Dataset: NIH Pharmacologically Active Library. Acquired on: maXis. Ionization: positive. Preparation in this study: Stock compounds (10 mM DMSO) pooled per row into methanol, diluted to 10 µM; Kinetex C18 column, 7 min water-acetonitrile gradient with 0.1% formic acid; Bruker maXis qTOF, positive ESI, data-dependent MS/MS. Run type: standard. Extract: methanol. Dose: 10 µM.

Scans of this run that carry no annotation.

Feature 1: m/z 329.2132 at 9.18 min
large (>40%): 222.9921, 218.9967, 216.9782, 202.9893, 198.9600, 192.9615, 181.0498, 180.9458, 178.9403, 162.9339, 153.0219, 140.9930, 138.9350, 116.9270. medium (10-40%): 289.0834, 273.0503, 220.9828, 210.9718, 208.9756, 148.9342, 144.9330, 134.9395.

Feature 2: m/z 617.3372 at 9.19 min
large (>40%): 577.3354, 240.9577, 180.9457. medium (10-40%): 579.3343, 578.3279, 411.1443, 409.1404, 403.1410, 331.1030, 329.1021, 261.0452, 242.9572, 241.9598, 224.9873, 208.9784, 202.9637, 192.9809, 186.9429, 182.9440, 168.9349, 164.9290, 162.9369.

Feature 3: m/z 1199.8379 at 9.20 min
large (>40%): 538.3972, 537.3932. medium (10-40%): 686.4424, 685.4277, 539.3989. small (<10%): 687.4516, 683.6109, 633.6588, 607.3829, 552.3468, 537.2457, 522.9577, 496.3286, 412.8556, 363.4073, 352.9247, 349.9770, 297.1696, 272.8840, 261.1663, 164.0427, 131.9906.

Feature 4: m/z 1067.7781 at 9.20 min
large (>40%): 554.3807, 553.3793. medium (10-40%): 840.6652, 715.3081, 556.3563, 555.3866, 552.4118, 551.4214, 539.4439, 539.3963, 538.4044, 537.3929, 362.2851, 318.9437, 315.1941, 313.1725, 251.1610, 247.0083, 143.0185, 118.0231, 111.1123, 105.0017.

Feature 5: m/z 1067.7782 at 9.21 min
large (>40%): 553.3750. medium (10-40%): 555.3544, 554.3721, 538.3753, 537.3908, 313.1803. small (<10%): 636.7994, 556.4744, 555.3856, 552.8590, 552.4081, 538.4155, 516.2072, 481.7908, 394.2331, 357.0875, 345.0610, 344.1447, 314.1836, 312.1638, 292.8997, 173.2121.

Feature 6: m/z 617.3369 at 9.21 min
large (>40%): 577.3318, 409.1436, 242.9565, 240.9599. medium (10-40%): 580.3239, 579.3348, 578.3250, 411.1463, 348.2405, 331.1239, 331.0940, 329.1090, 245.0153, 220.9839, 219.1737, 216.9835, 201.1673, 186.9424, 184.9404, 180.9435, 168.9381, 158.9789.

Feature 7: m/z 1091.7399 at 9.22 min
large (>40%): 577.3321. medium (10-40%): 580.3297, 579.3318, 578.3389, 409.1478, 242.9537, 240.9559. small (<10%): 581.3428, 581.3085, 575.6074, 538.3989, 537.3990, 491.6971, 419.4007, 412.1466, 411.1394, 410.1481, 408.9584, 291.2228, 207.2108, 94.1283, 66.9408.

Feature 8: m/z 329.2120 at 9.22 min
large (>40%): 180.9458, 164.9317, 162.9361, 134.9420. medium (10-40%): 240.2640, 239.0900, 234.9564, 233.0067, 222.9887, 220.9747, 194.9760, 194.9518, 190.9468, 186.9733, 182.9463, 174.9827, 167.0441, 160.9508, 146.9376, 144.9355, 142.9925, 116.9275.

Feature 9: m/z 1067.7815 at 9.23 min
large (>40%): 554.3790, 553.3760, 537.3945, 313.1776. medium (10-40%): 557.3879, 556.3938, 555.4496, 555.3751, 553.8740, 552.8712, 552.3713, 551.8541, 540.3778, 538.3823, 366.3841, 314.2088, 226.9499, 101.9244. small (<10%): 922.1098, 539.3951, 261.0697, 192.9614.

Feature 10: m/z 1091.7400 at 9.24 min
large (>40%): 577.3308. medium (10-40%): 580.3409, 579.3309, 578.3364, 537.3906, 411.1405, 410.1485, 409.1474, 240.9570. small (<10%): 581.2629, 577.5901, 571.0745, 551.3754, 539.3835, 494.2641, 412.1671, 411.1859, 401.3502, 376.2907, 374.8943, 242.9560, 158.9687.

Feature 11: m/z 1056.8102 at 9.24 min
large (>40%): 539.3944, 538.3964, 537.3928. medium (10-40%): 540.3949. small (<10%): 541.3988.

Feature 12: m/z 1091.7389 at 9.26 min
large (>40%): 579.3323, 578.3329, 577.3344. medium (10-40%): 580.3427, 537.3900, 411.1360, 409.1454, 242.9593, 241.9623, 240.9574. small (<10%): 585.7168, 550.8754, 543.3754, 412.1803, 393.1395, 390.0548, 372.8047, 328.3784, 225.9106, 165.1201, 147.9371, 84.8709.

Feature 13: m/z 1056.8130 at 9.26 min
large (>40%): 539.3961, 538.3955, 537.3928. medium (10-40%): 540.3919. small (<10%): 541.3983.

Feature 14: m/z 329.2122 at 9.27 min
large (>40%): 216.9823, 194.9249, 186.9839, 182.9415, 180.9450, 164.9291, 162.9372, 136.9347, 134.9379. medium (10-40%): 311.3259, 301.0764, 270.8721, 224.9912, 218.9971, 202.9727, 190.9663, 174.9424, 172.8637, 152.0984, 128.9803, 120.9449, 116.9280.

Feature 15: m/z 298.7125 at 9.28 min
large (>40%): 201.0094, 144.9637, 128.9869, 126.9514, 110.9760. medium (10-40%): 221.0203, 219.0296, 218.9756, 216.9875, 216.9771, 186.9226, 185.1226, 182.9962, 180.9855, 148.9873, 147.9978, 146.9998, 132.0500, 130.9868, 127.9565, 110.0998, 85.9969.

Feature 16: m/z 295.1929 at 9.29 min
large (>40%): 253.0033, 216.9832, 199.8595, 196.9159, 193.9166, 162.9734, 161.9210, 154.0340, 147.9155, 144.9628, 140.9197, 128.9827, 126.9496, 98.9624. medium (10-40%): 234.9977, 214.9222, 158.9337, 146.8836, 138.9796, 111.0227, 110.9734, 109.0643.

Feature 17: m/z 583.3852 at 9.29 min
large (>40%): 405.2177, 387.2015, 370.1925, 369.2028, 219.0201, 182.9939. medium (10-40%): 583.3853, 481.8169, 428.0081, 404.7670, 368.8916, 314.9609, 292.8860, 276.9497, 233.0686, 221.0131, 220.0276, 201.0073, 198.9404, 174.9899, 129.9905, 113.0028.

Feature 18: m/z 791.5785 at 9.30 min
large (>40%): 537.3964, 536.3672, 535.9059, 535.3873, 534.9969, 534.8815, 534.3806, 455.3485, 450.9126, 450.7842, 450.2786, 385.1743, 366.7051, 288.9177, 155.1674. medium (10-40%): 404.1826, 403.1868, 280.8586, 237.0048, 225.1008, 216.9901, 216.9081.

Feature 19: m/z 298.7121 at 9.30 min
large (>40%): 216.9861, 158.9263, 144.9631, 126.9518. medium (10-40%): 258.9228, 250.0550, 244.1605, 234.9998, 219.1032, 219.0140, 217.9880, 204.1194, 198.9728, 186.9214, 182.9952, 180.9806, 178.9375, 146.9965, 140.9160, 131.9791, 128.9833, 69.9806.

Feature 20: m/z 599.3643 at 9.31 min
large (>40%): 403.1775, 386.1839, 385.1680, 234.9928, 216.9831. medium (10-40%): 504.1051, 404.2184, 387.1868, 384.3936, 359.1487, 240.8441, 236.0130, 225.1516, 224.8291, 220.1799, 219.1862, 219.1640, 218.9790, 205.1985, 162.9722, 144.9629, 128.1589.

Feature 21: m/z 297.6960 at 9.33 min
large (>40%): 234.9937, 216.9830, 214.9121, 170.9286, 162.9707, 158.9258, 140.9156. medium (10-40%): 253.0064, 232.9262, 217.9704, 204.0028, 198.9691, 187.9269, 182.9959, 176.9384, 176.9050, 146.9960, 144.9656, 128.9849, 103.9357, 84.9657, 70.9346.

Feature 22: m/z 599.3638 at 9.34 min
large (>40%): 403.1811, 385.1635, 236.9853, 234.9897, 216.9844, 162.9725, 144.9616. medium (10-40%): 599.3660, 538.2841, 386.1686, 385.2131, 306.9099, 253.0018, 232.9318, 218.9799, 198.9965, 180.8061, 166.1551, 164.9668, 163.1974, 161.0534, 68.0576.

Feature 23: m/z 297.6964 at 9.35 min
large (>40%): 216.9829, 214.9146, 162.9712, 158.9275, 144.9618, 140.9182. medium (10-40%): 273.1240, 251.9186, 241.0697, 235.8815, 235.0056, 232.9226, 225.1575, 212.9194, 200.9075, 171.8525, 171.1045, 170.9323, 146.9958, 145.0585, 128.9872, 126.9507.

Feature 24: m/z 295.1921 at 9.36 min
large (>40%): 158.9237, 140.9161. medium (10-40%): 250.9339, 234.9939, 232.9227, 224.0032, 223.0272, 221.9258, 216.9778, 216.7966, 214.9296, 214.9125, 210.9867, 209.9414, 208.8831, 200.8652, 196.1012, 186.9215, 185.1190, 180.9855, 145.9191, 144.9626.

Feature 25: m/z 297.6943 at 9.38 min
large (>40%): 234.9910, 158.9253. medium (10-40%): 261.1727, 235.0233, 219.9909, 218.8617, 216.9867, 214.9251, 198.1243, 194.8989, 176.9352, 176.8881, 145.9684, 144.9632, 140.9186, 127.9562, 127.0123, 112.9203, 106.0608, 102.1054, 67.0727, 57.9423.

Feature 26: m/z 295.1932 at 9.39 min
large (>40%): 260.1509, 234.9928, 233.9353, 232.9409, 227.8895, 216.9861, 214.9171, 198.9740, 186.9106, 175.8968, 174.8978, 162.9534, 160.9120, 158.9298, 140.9153, 126.9519, 113.9441, 77.0261. medium (10-40%): 275.8709, 176.9439, 146.0502, 102.0913.

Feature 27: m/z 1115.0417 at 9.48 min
large (>40%): 196.0318, 194.0350. medium (10-40%): 815.3572, 107.1129. small (<10%): 922.1102, 922.0123, 884.4266, 884.0596, 876.5834, 850.0748, 825.4821, 742.7953, 538.2334, 515.2351, 252.9178, 204.0227, 193.0251, 192.0309, 184.8780, 176.0228, 165.0051, 141.0071.

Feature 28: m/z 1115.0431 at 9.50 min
large (>40%): 196.0331, 194.0332. medium (10-40%): 977.1210, 903.4872, 856.1694, 838.9521, 328.1803, 206.0491, 195.0997, 190.0085, 182.2354, 152.9883, 92.9003. small (<10%): 1031.0269, 922.0467, 204.0313, 202.0063, 197.0324, 195.0916, 192.0112, 185.8210, 182.2085.

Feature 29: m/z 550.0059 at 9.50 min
large (>40%): 541.9801, 445.2207, 421.9845, 410.9933, 392.7365, 386.7640, 384.4229, 351.8636, 330.9625, 318.9579, 318.2793, 296.8368, 252.8513, 250.8960, 249.0034, 247.9382, 244.9324, 243.8061, 229.9613, 186.9487, 117.9584, 115.9563.

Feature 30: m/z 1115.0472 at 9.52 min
large (>40%): 194.0364. medium (10-40%): 948.6259, 910.0444, 871.4175, 198.0291, 196.0326, 194.0774, 192.0172, 173.1413, 148.9776, 87.0039, 61.9939. small (<10%): 956.9505, 605.7214, 592.9505, 199.1061, 195.0385, 193.1165, 187.8697, 165.0129, 163.2128, 157.0948.

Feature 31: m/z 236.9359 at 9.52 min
large (>40%): 224.1076, 219.0768, 217.1339, 209.9702, 207.8731, 205.9206, 193.9059, 186.9351, 183.9148, 178.9110, 173.9463, 171.8630, 165.8992, 160.9146, 153.9673, 150.9128, 149.9047, 138.0473, 132.9023. medium (10-40%): 180.9106, 178.0814, 120.9559.

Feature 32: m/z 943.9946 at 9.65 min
large (>40%): 943.9949, 391.8732, 290.9680, 208.9160. medium (10-40%): 934.4141, 931.4839, 852.5487, 827.4447, 825.2191, 793.0908, 781.9869, 775.1559, 737.5321, 716.5170, 709.0034, 694.7349, 628.7982, 375.3610, 329.2520, 321.8150, 184.0724, 170.0854.

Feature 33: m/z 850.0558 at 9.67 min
large (>40%): 808.0052. medium (10-40%): 810.0237, 809.0126, 723.6417, 692.6800, 684.7562, 675.9670, 655.9616, 635.7297, 617.2874, 594.6721, 565.1733, 543.9689, 488.8059, 435.7967, 411.9664, 399.7650, 391.9323, 326.0133, 275.1804, 268.9299, 201.1445.

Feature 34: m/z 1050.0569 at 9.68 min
large (>40%): 129.0503. medium (10-40%): 964.8413, 944.0580, 928.8071, 922.0500, 921.9774, 884.0480, 867.5439, 813.6363, 754.6243, 612.2292, 563.5327, 499.0416, 369.2090, 368.8228, 343.8751, 209.1577, 207.0245, 196.0399, 155.0534, 130.0564, 114.0951.

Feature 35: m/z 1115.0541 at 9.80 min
large (>40%): 196.0306, 194.0343. medium (10-40%): 194.0802, 192.0199, 184.8754. small (<10%): 921.9534, 808.9197, 769.9615, 574.7289, 529.8120, 353.1604, 267.1638, 211.9911, 198.0935, 197.0807, 195.9535, 195.0343, 148.9728, 128.1725, 107.9630, 98.9406, 63.9938.

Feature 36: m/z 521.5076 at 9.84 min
large (>40%): 519.3954, 481.2753, 480.9872, 463.5310, 453.9468, 448.8061, 432.7813, 409.3971, 405.7607, 385.4696, 361.9405, 342.9162, 341.9402, 327.7118, 313.2079, 299.9139, 256.8134, 228.8942, 76.8952. medium (10-40%): 492.0942, 397.2104, 373.2317.

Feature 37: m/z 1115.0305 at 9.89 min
large (>40%): 196.0333, 194.0353. medium (10-40%): 922.0925, 911.3057, 821.7068, 677.7071, 539.8787, 405.2357, 211.9969, 199.0780, 197.0345, 195.1103, 195.0770, 195.0435, 193.0639, 190.0119, 185.7831, 177.8132, 177.0073, 172.1554, 132.9918, 131.0001.

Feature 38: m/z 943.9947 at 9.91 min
large (>40%): 944.0034. medium (10-40%): 922.0623, 829.9431, 723.2833, 707.9600, 694.8349, 688.6996, 654.3316, 597.7097, 565.7793, 511.5193, 509.4732, 441.8131, 439.7655, 367.4023, 356.0539. small (<10%): 941.3144, 928.9347, 810.0184, 720.9567, 509.6978, 413.9767.

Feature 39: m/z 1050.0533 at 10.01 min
large (>40%): 953.7216, 875.5360, 867.5800, 862.9666, 779.0574, 669.0515, 635.9865, 614.8181, 130.1564, 129.0522, 126.0230, 115.0816. medium (10-40%): 1007.9029, 906.6320, 885.9496, 823.5914, 795.1447, 779.6909, 763.6076, 757.9969, 537.3848, 447.3909.
